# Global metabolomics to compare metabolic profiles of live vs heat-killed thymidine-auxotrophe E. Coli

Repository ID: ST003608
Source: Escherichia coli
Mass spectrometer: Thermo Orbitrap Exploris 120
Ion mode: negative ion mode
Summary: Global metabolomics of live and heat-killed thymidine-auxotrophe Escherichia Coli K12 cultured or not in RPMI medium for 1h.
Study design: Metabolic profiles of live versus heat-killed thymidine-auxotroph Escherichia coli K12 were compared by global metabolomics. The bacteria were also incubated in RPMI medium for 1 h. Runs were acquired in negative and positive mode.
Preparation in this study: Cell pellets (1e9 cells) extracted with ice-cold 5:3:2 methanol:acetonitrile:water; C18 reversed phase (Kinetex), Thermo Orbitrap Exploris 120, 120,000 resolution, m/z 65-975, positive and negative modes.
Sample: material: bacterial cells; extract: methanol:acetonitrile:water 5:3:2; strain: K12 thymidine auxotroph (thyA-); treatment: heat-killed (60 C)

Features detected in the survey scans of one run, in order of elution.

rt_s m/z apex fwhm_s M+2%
189 109.016 1.0e5 2 -
189 116.934 1.7e5 6 -
189 91.816 1.0e5 4 -
189 68.996 7.7e4 4 -
189 117.020 5.9e4 2 -
189 574.461 1.2e5 5 -
189 204.967 7.9e4 5 -
189 604.354 7.3e4 4 -
190 377.299 1.0e5 11 -
190 175.080 7.9e4 1 -
190 419.169 1.3e5 4 -
190 587.323 1.1e5 6 -
190 465.307 1.0e5 7 -
190 396.296 8.9e4 2 -
190 728.498 8.7e4 5 -
190 171.832 8.0e4 2 -
190 647.306 7.5e5 46 -
190 369.268 5.6e5 12 -
190 767.663 1.9e5 3 -
190 99.926 1.2e5 13 -
190 755.546 1.2e5 26 -
190 288.073 9.4e4 8 -
190 134.011 7.5e4 2 -
190 83.948 5.7e4 3 -
191 127.341 1.6e5 1 -
191 513.303 1.2e5 21 -
191 91.816 1.1e5 3 -
191 501.230 1.0e5 2 -
191 389.326 1.3e5 10 -
191 759.529 1.2e5 5 -
191 728.524 1.2e5 9 -
191 753.590 8.4e4 2 -
191 88.004 7.5e4 2 -
191 108.902 3.5e5 18 -
191 444.262 2.4e5 13 -
191 591.343 2.1e5 6 -
191 735.518 2.1e5 3 -
191 899.624 1.3e5 6 -
191 168.989 1.3e5 2 -
191 631.365 1.1e5 4 -
